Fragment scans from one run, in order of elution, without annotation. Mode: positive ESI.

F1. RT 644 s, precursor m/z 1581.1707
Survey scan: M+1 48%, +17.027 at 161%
> 33 %: 184.0736
≤ 8 %: 125.0002, 185.0770, 812.6260, 813.6283

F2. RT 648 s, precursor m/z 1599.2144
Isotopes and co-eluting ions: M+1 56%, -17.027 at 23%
> 33 %: 184.0733
≤ 8 %: 124.9998, 185.0768, 786.6016, 787.6054, 812.6158

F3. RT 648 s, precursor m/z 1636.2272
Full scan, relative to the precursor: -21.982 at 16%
> 33 %: 184.0733
≤ 8 %: 125.0000, 812.6152, 824.6144

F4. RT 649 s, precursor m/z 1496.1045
> 33 %: 389.3049, 603.5345
8–33 %: 364.2607
≤ 8 %: 105.0703, 107.0857, 109.1014, 121.1012, 123.1170, 184.0732, 266.2846, 279.2682, 611.5375

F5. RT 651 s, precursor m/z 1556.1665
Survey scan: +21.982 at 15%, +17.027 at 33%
> 33 %: 184.0736
≤ 8 %: 125.0003, 603.5335, 812.6239

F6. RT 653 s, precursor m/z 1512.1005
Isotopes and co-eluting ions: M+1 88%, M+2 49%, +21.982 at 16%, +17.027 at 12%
> 33 %: 603.5347, 627.5341
8–33 %: 341.3053
≤ 8 %: 105.0702, 109.1014, 119.0853, 123.1167, 133.1014, 184.0733, 201.3913, 203.1793, 267.2676, 269.2248, 302.1576, 330.2779, 477.0801, 709.5115, 768.5716

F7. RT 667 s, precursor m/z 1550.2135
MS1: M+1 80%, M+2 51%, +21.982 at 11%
> 33 %: 184.0733
≤ 8 %: 125.0000, 762.6001, 788.6167

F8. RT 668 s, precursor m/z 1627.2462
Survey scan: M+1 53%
> 33 %: 184.0733
≤ 8 %: 125.0000, 185.0767, 788.6160, 789.6222, 838.6310, 839.6362

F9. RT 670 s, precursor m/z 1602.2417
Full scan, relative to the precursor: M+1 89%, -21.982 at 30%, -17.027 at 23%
> 33 %: 184.0735
≤ 8 %: 125.0001, 185.0769, 198.0891, 788.6178, 814.6324

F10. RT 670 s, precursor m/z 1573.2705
> 33 %: 184.0736
≤ 8 %: 125.0002, 788.6174

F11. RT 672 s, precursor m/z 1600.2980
> 33 %: 184.0733
≤ 8 %: 125.0000, 146.9818, 185.0768

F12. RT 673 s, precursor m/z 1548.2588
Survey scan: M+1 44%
> 33 %: 184.0734
≤ 8 %: 125.0001, 185.0770, 788.6172

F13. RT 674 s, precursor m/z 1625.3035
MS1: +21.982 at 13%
> 33 %: 184.0734
≤ 8 %: 125.0000, 814.6331

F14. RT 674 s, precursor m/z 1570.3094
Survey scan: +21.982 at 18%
> 33 %: 184.0733
≤ 8 %: 125.0000

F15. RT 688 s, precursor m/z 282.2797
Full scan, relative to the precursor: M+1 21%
> 33 %: 282.2784

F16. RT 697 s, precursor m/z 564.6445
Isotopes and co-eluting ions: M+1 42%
> 33 %: 564.6447
≤ 8 %: 60.9339, 214.9605

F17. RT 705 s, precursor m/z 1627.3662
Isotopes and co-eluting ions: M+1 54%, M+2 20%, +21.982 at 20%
> 33 %: 184.0733
≤ 8 %: 125.0000, 185.0768

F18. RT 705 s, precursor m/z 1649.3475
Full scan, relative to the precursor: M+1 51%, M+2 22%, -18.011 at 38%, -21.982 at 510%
> 33 %: 652.6002, 653.6035, 776.5928, 777.5960, 835.6658, 836.6699
8–33 %: 146.9818
≤ 8 %: 184.0734, 198.0889, 612.6082, 613.6093, 654.6014

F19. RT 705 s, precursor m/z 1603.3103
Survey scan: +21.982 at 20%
> 33 %: 184.0733
≤ 8 %: 125.0001, 790.6329

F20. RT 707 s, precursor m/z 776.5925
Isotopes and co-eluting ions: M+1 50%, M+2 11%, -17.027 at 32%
> 33 %: 652.6000
8–33 %: 146.9817, 184.0735, 776.5917
≤ 8 %: 612.6071

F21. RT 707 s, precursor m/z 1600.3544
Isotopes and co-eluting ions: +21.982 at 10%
> 33 %: 184.0733
≤ 8 %: 125.0000

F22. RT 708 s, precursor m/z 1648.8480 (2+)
> 33 %: 652.6012, 776.5938, 835.6672
8–33 %: 653.6048, 777.5970, 836.6709
≤ 8 %: 612.6074

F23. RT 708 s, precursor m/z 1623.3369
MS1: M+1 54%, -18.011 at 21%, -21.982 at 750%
> 33 %: 184.0736, 626.5858, 627.5891, 652.6014, 653.6046, 750.5782, 751.5817, 776.5941, 777.5974, 809.6520, 810.6554, 835.6675, 836.6705
8–33 %: 146.9820, 198.0894
≤ 8 %: 125.0002, 586.5911, 612.6129

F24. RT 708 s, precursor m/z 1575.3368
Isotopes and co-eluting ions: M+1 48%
> 33 %: 184.0736
≤ 8 %: 125.0001, 185.0771

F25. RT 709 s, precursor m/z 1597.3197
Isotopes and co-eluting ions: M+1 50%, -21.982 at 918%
> 33 %: 184.0733, 626.5845, 627.5883, 750.5768, 751.5806, 809.6506, 810.6542
8–33 %: 146.9818
≤ 8 %: 198.0895, 586.5939

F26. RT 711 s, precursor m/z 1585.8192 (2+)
> 33 %: 626.5856, 750.5774, 809.6517, 810.6536, 1191.9949, 1192.4863, 1192.9745, 1585.7987
8–33 %: 586.5922, 604.6024, 627.5896, 751.5806, 787.6705, 798.6571, 799.1561, 890.1871, 890.6916, 933.6325

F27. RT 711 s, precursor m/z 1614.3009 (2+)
> 33 %: 378.9884, 438.0619, 766.5526, 767.5550, 768.5540, 826.6285, 827.6271, 1023.6505
8–33 %: 626.5864, 750.5775, 787.6708, 809.6556, 825.6272, 1024.6531, 1049.6625, 1614.2832, 1628.2628, 1654.2694

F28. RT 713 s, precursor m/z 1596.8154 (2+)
> 33 %: 626.5847, 750.5770, 809.6503
8–33 %: 146.9817, 184.0734, 627.5880, 751.5804, 810.6534
≤ 8 %: 198.0889, 586.5935

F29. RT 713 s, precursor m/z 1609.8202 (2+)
> 33 %: 626.5847, 652.6005, 750.5768, 809.6507, 810.6540, 835.6666
8–33 %: 627.5886, 653.6039, 751.5809, 776.5928, 777.5950, 836.6705
≤ 8 %: 628.5940, 752.5834, 811.6537, 1596.3005, 1597.3206, 1622.3405

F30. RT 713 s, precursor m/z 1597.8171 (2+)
> 33 %: 626.5846, 627.5881, 750.5767, 751.5802, 809.6505, 810.6538
8–33 %: 628.5924, 752.5835, 811.6559
≤ 8 %: 586.5906, 604.6030

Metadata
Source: Mus musculus
Mass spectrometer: Thermo Q Exactive HF-X Orbitrap
Study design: Mice carrying the p53 K316P mutation, which shifts p53 toward the cytoplasm, show higher liver lipid levels. Liver lipidomics compared four wild type and four K316P mutant mice to probe the mechanism.
Genotype: p53 K316P mutant
Strain: C57BL/6J
Extract: water/methanol/MTBE liquid-liquid partition
Material: liver
Method: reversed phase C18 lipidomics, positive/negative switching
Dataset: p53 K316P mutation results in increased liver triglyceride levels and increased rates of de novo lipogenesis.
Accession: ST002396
